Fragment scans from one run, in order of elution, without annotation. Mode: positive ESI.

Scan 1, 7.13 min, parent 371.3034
m/z           intensità (%)
81.075        46
93.077        44
95.092        43
105.077       60
107.092       77
109.107       85
119.091       88
121.107       79
133.107       87
135.123       84
145.107       61
147.121       100
149.102       32
149.138       97
159.121       33
161.138       82
163.153       37
175.153       59
177.133       30
187.153       60
189.169       36
201.168       69
211.153       31
215.184       76
229.200       32
261.189       40
275.206       33
321.262       37

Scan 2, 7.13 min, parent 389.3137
m/z           intensità (%)
93.076        17
95.092        32
107.092       34
109.107       24
119.092       21
121.106       41
133.107       41
135.122       55
147.122       51
149.138       42
159.122       24
161.137       48
163.118       17
163.154       25
175.153       25
177.133       18
187.154       17
201.169       22
215.185       33
225.047       22
235.172       19
243.214       16
261.189       24
289.220       20
321.261       16
339.273       18
371.298       100
372.302       21

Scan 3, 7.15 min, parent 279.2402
m/z           intensità (%)
79.060        30
81.078        63
95.092        59
109.105       30
119.093       29
121.105       21
131.090       22
133.108       33
135.122       32
147.120       21
149.029       100
225.187       62

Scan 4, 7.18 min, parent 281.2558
m/z           intensità (%)
79.061        1
81.078        1
93.077        2
95.092        3
97.033        2
99.050        1
107.094       1
109.070       2
109.106       2
111.050       1
119.090       1
125.067       1
133.106       1
135.085       1
137.101       1
145.106       1
147.122       2
155.113       1
169.127       1
173.136       1
191.148       1
211.174       3
223.174       2
225.189       10
226.194       1
237.191       1
239.205       3
281.252       100

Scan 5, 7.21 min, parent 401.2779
m/z           intensità (%)
95.092        4
107.091       3
121.107       5
123.086       5
133.107       3
135.123       4
147.122       4
149.139       5
151.081       100
152.085       9
177.097       9
189.096       4
191.111       34
192.117       4
205.127       16
206.133       4

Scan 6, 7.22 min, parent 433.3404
m/z           intensità (%)
95.092        11
107.092       9
109.107       9
113.065       6
121.107       12
123.050       18
123.122       7
133.107       9
135.121       8
147.123       14
149.104       12
149.138       16
159.122       15
161.137       29
163.081       7
173.138       11
175.151       10
199.153       7
215.187       7
255.215       90
256.218       28
257.227       8
273.227       100
274.227       20
357.279       14
413.345       19
415.321       15
416.326       9

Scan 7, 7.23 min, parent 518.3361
m/z           intensità (%)
109.110       5
149.137       5
184.079       8
331.212       6
491.282       5
515.270       5
515.336       11
515.372       19
516.270       5
516.378       10
518.329       100

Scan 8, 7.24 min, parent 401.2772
m/z           intensità (%)
81.077        3
95.092        3
109.108       4
121.107       4
123.085       5
133.108       3
135.085       3
135.122       9
147.123       4
149.139       3
151.081       100
152.086       8
177.095       12
178.099       4
191.112       43
192.114       7
205.128       13
217.129       5

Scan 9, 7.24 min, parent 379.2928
m/z           intensità (%)
81.077        4
111.051       3
123.049       100
124.053       6
137.064       7
149.061       4
177.095       4
333.284       11
361.279       23
362.278       4

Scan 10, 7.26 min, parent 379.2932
m/z           intensità (%)
102.062       9
107.091       4
109.105       4
111.047       5
123.050       100
123.122       4
124.054       12
137.066       10
151.080       5
333.288       8
361.276       15
362.274       4

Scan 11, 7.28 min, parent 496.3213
m/z           intensità (%)
149.137       5
155.015       8
223.113       4
355.193       3
493.288       5
493.326       6
496.316       100

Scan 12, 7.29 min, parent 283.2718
m/z           intensità (%)
69.077        7
79.061        6
81.077        10
83.092        15
93.076        16
95.092        16
97.071        11
97.107        11
107.091       14
109.072       3
109.107       9
111.087       6
111.122       3
121.107       18
123.123       4
125.101       6
135.123       22
139.118       7
149.138       14
153.133       6
163.154       9
177.169       5
211.176       4
225.190       12
239.206       3
247.248       4
281.252       100

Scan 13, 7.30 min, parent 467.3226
m/z           intensità (%)
193.121       1
194.133       2
261.189       1
317.249       31
318.253       6
465.301       2
467.316       100

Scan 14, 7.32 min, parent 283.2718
m/z           intensità (%)
69.077        38
79.061        23
81.077        41
83.092        56
85.108        9
91.061        12
93.076        59
95.092        61
97.071        43
97.107        48
107.092       61
109.107       34
111.087       25
111.123       15
121.107       64
123.122       11
125.102       24
135.123       71
139.117       24
149.138       50
153.133       18
163.153       29
167.148       10
177.169       14
191.184       13
225.191       14
247.247       12
281.252       100

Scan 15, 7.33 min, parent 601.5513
m/z           intensità (%)
97.108        5
111.086       5
121.107       6
125.102       8
135.123       11
139.117       13
143.112       6
149.138       13
153.133       15
157.128       8
163.154       11
167.148       12
171.143       8
177.169       10
181.164       11
185.159       8
191.185       7
195.179       10
199.175       9
209.195       7
213.190       8
227.205       6
247.247       44
248.250       10
265.257       78
266.261       17
283.268       100
284.271       20

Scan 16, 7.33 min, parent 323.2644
m/z           intensità (%)
62.069        14
67.062        32
69.076        8
79.061        17
81.077        79
83.092        23
91.061        18
93.076        29
95.092        100
97.107        17
98.067        12
105.076       16
107.092       27
109.107       42
119.091       17
121.107       30
123.122       17
133.107       26
135.122       31
137.138       13
147.121       18
149.139       20
161.139       11
163.154       14
175.153       11
247.247       10
306.283       82
307.269       35

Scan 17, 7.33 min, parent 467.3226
m/z           intensità (%)
135.084       3
149.104       5
151.079       5
166.095       3
194.130       7
261.184       3
317.249       100
318.252       22
465.294       11

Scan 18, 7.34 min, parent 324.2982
m/z           intensità (%)
62.068        15
67.061        28
69.077        12
79.061        21
81.077        72
83.092        11
91.061        19
93.076        29
95.092        100
105.076       19
107.091       23
109.108       55
119.092       22
121.107       13
123.122       24
133.107       28
135.122       16
137.139       11
147.122       16
149.138       11
161.138       14
163.154       8
175.154       9
245.231       8
263.241       13
306.283       78
307.268       28
324.295       8

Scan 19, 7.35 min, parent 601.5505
m/z           intensità (%)
95.092        6
97.108        7
109.107       7
121.107       9
125.101       10
135.122       9
139.117       15
149.138       16
153.133       14
157.128       8
163.154       13
167.149       14
171.144       9
177.168       9
181.164       10
185.159       9
191.185       9
195.180       13
199.172       8
209.196       8
213.190       6
227.205       7
247.247       46
248.250       11
265.257       80
266.261       14
283.268       100
284.270       23

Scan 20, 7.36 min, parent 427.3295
m/z           intensità (%)
109.105       3
121.107       4
133.106       3
137.139       4
147.121       3
149.137       5
151.081       100
152.086       9
159.123       4
161.140       3
165.096       5
175.153       3
177.098       5
191.111       28
205.128       11
243.218       3
321.214       4
339.223       39
340.228       6
357.235       20
358.242       5
375.248       5

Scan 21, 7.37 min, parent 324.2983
m/z           intensità (%)
62.068        16
67.061        25
69.077        12
79.060        18
81.077        88
83.092        16
91.061        20
93.076        36
95.092        100
97.071        9
97.108        12
98.066        9
105.075       20
107.092       22
109.107       48
119.092       18
121.106       16
123.123       14
133.107       23
135.122       22
137.138       10
147.124       11
149.138       12
161.138       10
186.228       9
263.244       10
306.283       79
307.268       28

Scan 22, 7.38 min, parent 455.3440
m/z           intensità (%)
115.043       100
133.106       11
149.102       13
151.080       15
161.139       11
165.095       10
325.296       9
363.288       17
364.299       10
453.267       10

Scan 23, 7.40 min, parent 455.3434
m/z           intensità (%)
105.074       2
111.086       1
115.042       15
133.105       2
149.102       2
149.133       2
161.139       2
173.137       2
363.290       4
455.337       100

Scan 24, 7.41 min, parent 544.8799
m/z           intensità (%)
87.050        73
99.087        74
103.047       90
117.100       32
157.129       70
175.138       100
216.111       34
233.179       48
375.200       76
433.240       68
475.314       32
491.289       44
518.348       89
523.339       39
543.303       36
543.338       48

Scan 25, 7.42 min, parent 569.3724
m/z           intensità (%)
81.076        39
87.051        47
99.087        38
103.045       57
117.096       91
131.076       28
157.128       36
165.094       100
175.137       71
209.097       32
233.181       35
303.146       45
331.212       41
361.184       41
419.223       96
429.284       32
477.274       42
535.308       35
536.313       39
540.357       40

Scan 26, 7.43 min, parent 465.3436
m/z           intensità (%)
135.123       3
149.101       4
151.081       3
165.098       4
175.119       3
189.133       6
294.320       5
313.215       5
381.282       5
382.279       3
463.303       5
465.337       100

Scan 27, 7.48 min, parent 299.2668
m/z           intensità (%)
67.062        13
71.092        34
79.061        24
81.077        73
83.091        12
91.061        11
93.077        12
95.092        57
97.106        16
105.076       13
107.092       23
109.107       40
119.091       12
121.107       12
123.122       54
133.107       22
135.123       10
137.137       11
141.132       100
142.137       10
147.121       17
161.137       11
169.164       14
183.179       9
235.246       15
245.233       10
253.258       17
263.243       7

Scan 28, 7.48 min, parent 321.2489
m/z           intensità (%)
109.108       87
165.096       100
319.173       73

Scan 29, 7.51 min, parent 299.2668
m/z           intensità (%)
67.062        16
71.092        39
79.062        24
81.077        86
82.080        7
83.092        15
91.060        12
93.076        14
95.092        74
96.095        7
97.107        21
105.076       15
107.092       30
109.107       51
121.107       11
123.122       54
133.107       28
135.122       7
137.138       9
141.133       100
142.137       10
147.123       18
151.116       7
161.138       10
169.164       15
175.154       7
245.231       10
253.257       11

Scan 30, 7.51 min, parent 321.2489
m/z           intensità (%)
321.204       4
321.243       100

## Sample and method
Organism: Mus musculus
MS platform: impact
Sample: time: day 49 post-infection; material: feces; method: LC-MS C18 positive ESI, maXis Impact; infection phase: post; latitude and longitude as deposited: 32.84 N, 117.26 W; health: Chagas disease (infected); extract: 50% methanol; treatment: Trypanosoma cruzi infection (CL+Luc)
